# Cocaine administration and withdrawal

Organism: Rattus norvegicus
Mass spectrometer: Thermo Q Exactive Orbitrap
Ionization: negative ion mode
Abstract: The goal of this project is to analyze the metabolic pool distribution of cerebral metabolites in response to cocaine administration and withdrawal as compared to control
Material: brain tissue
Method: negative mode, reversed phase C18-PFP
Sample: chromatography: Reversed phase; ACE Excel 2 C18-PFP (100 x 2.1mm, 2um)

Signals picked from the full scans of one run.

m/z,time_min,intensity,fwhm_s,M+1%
922.0,5.02,7.2e3,3,-
299.0,5.03,3.2e4,2,20
271.2,5.03,2.5e4,2,-
285.1,5.03,2.3e4,2,24
902.3,5.03,1.2e4,4,-
532.4,5.03,8.2e3,2,40
215.2,5.03,7.6e3,3,-
572.2,5.03,6.7e3,3,-
629.2,5.03,6.7e3,3,-
321.3,5.03,6.5e3,5,-
685.3,5.03,6.2e3,3,-
880.3,5.03,6.0e3,3,-
943.1,5.03,5.9e3,3,-
750.3,5.03,5.6e3,3,-
573.3,5.03,5.4e3,3,-
227.2,5.04,3.4e4,2,19
235.2,5.04,2.4e4,4,-
449.2,5.04,2.2e4,2,29
341.3,5.04,2.1e4,2,-
195.1,5.04,1.0e4,4,-
952.2,5.04,5.9e3,7,-
127.1,5.04,5.5e3,3,-
607.5,5.04,1.9e4,3,-
925.0,5.04,1.1e4,4,-
512.2,5.04,6.3e3,4,-
302.2,5.04,6.3e3,3,-
335.1,5.05,1.9e4,3,-
417.2,5.05,9.3e3,2,43
757.1,5.05,7.1e3,4,-
821.5,5.05,6.6e3,1,-
556.1,5.05,6.0e3,4,-
940.7,5.05,5.8e3,6,-
560.4,5.06,1.3e4,2,41
937.9,5.06,1.0e4,3,-
505.5,5.06,7.5e3,3,-
284.4,5.06,7.2e3,9,-
472.5,5.06,6.8e3,3,-
274.1,5.06,6.6e3,2,-
477.2,5.06,6.3e3,14,-
513.3,5.06,5.8e3,4,-
882.0,5.06,5.6e3,9,-
387.2,5.06,5.6e3,6,-
194.1,5.06,3.5e4,2,-
901.3,5.06,1.7e4,3,-
206.3,5.06,1.1e4,2,-
396.3,5.06,8.6e3,6,-
441.4,5.06,7.9e3,5,-
370.4,5.06,6.4e3,4,-
459.2,5.06,6.4e3,5,-
502.3,5.06,6.1e3,10,-
887.0,5.06,6.0e3,5,-
949.9,5.06,5.9e3,4,-
849.4,5.06,5.5e3,2,-
564.3,5.06,5.5e3,6,-
185.1,5.07,2.3e4,2,17
318.3,5.07,2.0e4,2,-
291.3,5.07,1.4e4,6,-
900.3,5.07,1.3e4,8,-
524.5,5.07,1.3e4,3,-
205.2,5.07,1.0e4,2,-
413.3,5.07,8.8e3,7,-
342.3,5.07,8.1e3,4,-
709.3,5.07,6.2e3,3,-
474.4,5.07,5.7e3,4,-
490.4,5.07,5.6e3,4,-
948.7,5.07,5.6e3,7,-
462.9,5.08,3.6e4,2,-
361.0,5.08,2.4e4,2,25
525.3,5.08,2.0e4,2,45
923.5,5.08,1.4e4,6,-
939.3,5.08,9.5e3,2,-
633.0,5.08,8.3e3,5,-
406.3,5.08,7.8e3,9,-
800.6,5.08,6.6e3,6,-
517.2,5.09,1.5e4,2,29
479.3,5.09,1.3e4,3,-
385.3,5.09,1.2e4,2,-
516.5,5.09,7.3e3,3,-
950.6,5.09,7.3e3,6,-
976.2,5.09,7.2e3,7,68
614.5,5.09,5.7e3,5,-
209.1,5.09,2.0e4,2,-
947.9,5.09,1.7e4,6,-
412.3,5.09,1.1e4,3,-
245.2,5.09,9.6e3,3,-
480.2,5.09,7.1e3,5,-
609.3,5.09,6.6e3,8,-
987.3,5.09,6.4e3,3,90
495.3,5.09,6.4e3,8,-
925.1,5.10,2.9e4,3,-
265.2,5.10,2.3e4,2,-
382.2,5.10,1.4e4,2,-
903.7,5.10,1.2e4,4,-
367.3,5.10,9.2e3,4,-
961.5,5.10,8.2e3,4,42
968.7,5.10,7.4e3,4,-
952.6,5.11,1.0e4,3,-
369.3,5.11,8.7e3,3,-
431.3,5.11,8.3e3,2,-
947.0,5.11,8.1e3,5,-
